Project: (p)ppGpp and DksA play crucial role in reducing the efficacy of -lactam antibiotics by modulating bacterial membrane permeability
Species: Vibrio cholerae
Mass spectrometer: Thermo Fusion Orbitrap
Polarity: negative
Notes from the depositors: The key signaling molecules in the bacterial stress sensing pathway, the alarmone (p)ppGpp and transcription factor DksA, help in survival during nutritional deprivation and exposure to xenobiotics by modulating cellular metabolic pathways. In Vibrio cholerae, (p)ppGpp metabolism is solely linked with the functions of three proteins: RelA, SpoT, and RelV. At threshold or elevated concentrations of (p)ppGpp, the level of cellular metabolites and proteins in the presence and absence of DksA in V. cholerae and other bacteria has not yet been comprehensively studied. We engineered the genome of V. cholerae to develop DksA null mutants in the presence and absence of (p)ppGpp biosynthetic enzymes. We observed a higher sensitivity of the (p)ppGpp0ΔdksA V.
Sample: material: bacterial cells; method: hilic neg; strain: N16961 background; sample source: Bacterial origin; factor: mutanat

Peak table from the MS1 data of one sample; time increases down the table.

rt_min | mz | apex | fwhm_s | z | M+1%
4.55 | 132.0301 | 3.7e4 | 11 | - | -
4.55 | 163.0400 | 6.4e3 | 23 | - | -
4.55 | 183.1026 | 5.5e3 | 11 | - | -
4.55 | 312.7338 | 4.6e3 | 16 | - | -
4.58 | 168.9811 | 5.0e4 | 11 | - | -
4.58 | 164.0119 | 2.4e4 | 7 | - | -
4.58 | 203.9649 | 2.1e4 | 7 | - | -
4.58 | 308.0989 | 2.1e4 | 7 | - | -
4.58 | 215.1038 | 1.8e4 | 12 | - | -
4.58 | 98.9667 | 1.8e4 | 105 | - | -
4.58 | 349.1254 | 1.7e4 | 9 | - | -
4.58 | 192.0336 | 9.8e3 | 11 | - | -
4.58 | 262.0489 | 9.7e3 | 30 | - | -
4.58 | 266.0884 | 8.1e3 | 34 | - | -
4.58 | 992.1033 | 7.0e3 | 53 | - | -
4.58 | 276.8643 | 5.6e3 | 35 | - | -
4.58 | 246.7850 | 4.6e3 | 14 | - | -
4.58 | 322.7150 | 4.5e3 | 12 | - | -
4.61 | 96.9696 | 4.4e4 | 106 | - | -
4.61 | 165.0225 | 2.7e4 | 39 | - | -
4.61 | 220.0827 | 2.2e4 | 30 | - | -
4.61 | 170.0237 | 6.1e3 | 18 | - | -
4.61 | 130.8890 | 5.5e3 | 14 | - | -
4.61 | 199.0976 | 5.5e3 | 55 | - | -
4.61 | 206.0170 | 5.4e3 | 14 | - | -
4.61 | 201.1133 | 5.2e3 | 19 | - | -
4.61 | 300.0090 | 4.8e3 | 7 | - | -
4.64 | 135.0298 | 4.9e4 | 37 | - | -
4.64 | 719.4875 | 2.6e4 | 14 | 1 | 43
4.64 | 161.0454 | 2.0e4 | 44 | - | -
4.64 | 160.0614 | 1.9e4 | 14 | - | -
4.64 | 217.1194 | 1.4e4 | 16 | - | -
4.64 | 745.5029 | 1.3e4 | 37 | 1 | 47
4.64 | 166.8365 | 1.0e4 | 12 | - | -
4.64 | 201.1245 | 9.5e3 | 11 | - | -
4.64 | 166.8354 | 9.3e3 | 27 | - | -
4.64 | 686.4770 | 7.3e3 | 41 | - | -
4.64 | 161.8423 | 6.8e3 | 23 | - | -
4.64 | 285.2713 | 5.9e3 | 59 | - | -
4.64 | 178.0370 | 5.7e3 | 14 | - | -
4.67 | 627.2813 | 3.6e4 | 12 | 2 | 67
4.67 | 242.0519 | 1.8e4 | 30 | - | -
4.67 | 345.0802 | 1.3e4 | 7 | - | -
4.69 | 366.0461 | 1.1e4 | 25 | - | -
4.69 | 151.0400 | 6.1e3 | 20 | - | -
4.69 | 649.7134 | 6.1e3 | 12 | - | -
4.69 | 343.0000 | 5.0e3 | 30 | - | -
4.72 | 338.1095 | 3.9e4 | 18 | 1 | 16
4.72 | 338.8172 | 2.6e4 | 30 | - | -
4.72 | 217.9709 | 2.5e4 | 25 | - | -
4.72 | 378.7704 | 2.4e4 | 29 | - | -
4.72 | 376.7731 | 2.2e4 | 30 | - | -
4.72 | 436.7290 | 1.7e4 | 29 | - | -
4.72 | 454.7003 | 1.7e4 | 30 | - | -
4.72 | 496.7791 | 1.2e4 | 18 | - | -
4.72 | 438.7262 | 1.0e4 | 29 | - | -
4.72 | 422.8465 | 8.6e3 | 18 | - | -
4.72 | 117.0060 | 8.0e3 | 23 | - | -
4.72 | 600.5683 | 6.4e3 | 27 | - | -
4.72 | 416.7445 | 6.2e3 | 27 | - | -
4.72 | 676.4984 | 5.7e3 | 16 | - | -
4.72 | 662.5215 | 5.3e3 | 27 | - | -
4.72 | 556.7351 | 5.0e3 | 14 | - | -
4.72 | 112.0402 | 4.4e3 | 21 | - | -
4.75 | 613.2658 | 4.6e4 | 9 | 2 | 57
4.75 | 420.8672 | 1.9e4 | 14 | - | -
4.75 | 422.8645 | 1.6e4 | 18 | - | -
4.75 | 252.9524 | 1.6e4 | 23 | - | -
4.75 | 280.1039 | 1.2e4 | 43 | - | -
4.75 | 248.9107 | 1.1e4 | 25 | - | -
4.75 | 518.7790 | 1.0e4 | 20 | - | -
4.75 | 608.6860 | 9.0e3 | 12 | - | -
4.75 | 199.0225 | 7.8e3 | 21 | - | -
4.75 | 250.9078 | 7.3e3 | 16 | - | -
4.75 | 398.7731 | 6.7e3 | 25 | - | -
4.75 | 530.6303 | 6.7e3 | 29 | - | -
4.75 | 225.0618 | 5.1e3 | 12 | - | -
4.75 | 539.8592 | 4.9e3 | 25 | - | -
4.75 | 111.0086 | 4.5e3 | 12 | - | -
4.78 | 346.9345 | 5.4e4 | 16 | - | -
4.78 | 460.8204 | 2.5e4 | 18 | - | -
4.78 | 176.9750 | 2.5e4 | 25 | - | -
4.78 | 348.9138 | 2.2e4 | 16 | - | -
4.78 | 201.9970 | 1.9e4 | 23 | - | -
4.78 | 214.9964 | 1.8e4 | 21 | - | -
4.78 | 281.8551 | 1.8e4 | 25 | - | -
4.78 | 386.8880 | 1.3e4 | 18 | - | -
4.78 | 306.8354 | 1.1e4 | 27 | - | -
4.78 | 243.8813 | 1.0e4 | 29 | - | -
4.78 | 428.9846 | 1.0e4 | 12 | - | -
4.78 | 540.8733 | 9.9e3 | 14 | - | -
4.78 | 324.8405 | 8.2e3 | 25 | - | -
4.78 | 406.8726 | 8.0e3 | 12 | - | -
4.78 | 404.8934 | 7.5e3 | 12 | - | -
4.78 | 502.9173 | 7.1e3 | 12 | - | -
4.78 | 214.9310 | 7.0e3 | 20 | - | -
4.78 | 185.0068 | 6.2e3 | 20 | - | -
4.78 | 312.9561 | 5.4e3 | 7 | - | -
4.78 | 370.9139 | 5.2e3 | 12 | - | -
4.78 | 572.7091 | 4.7e3 | 7 | - | -
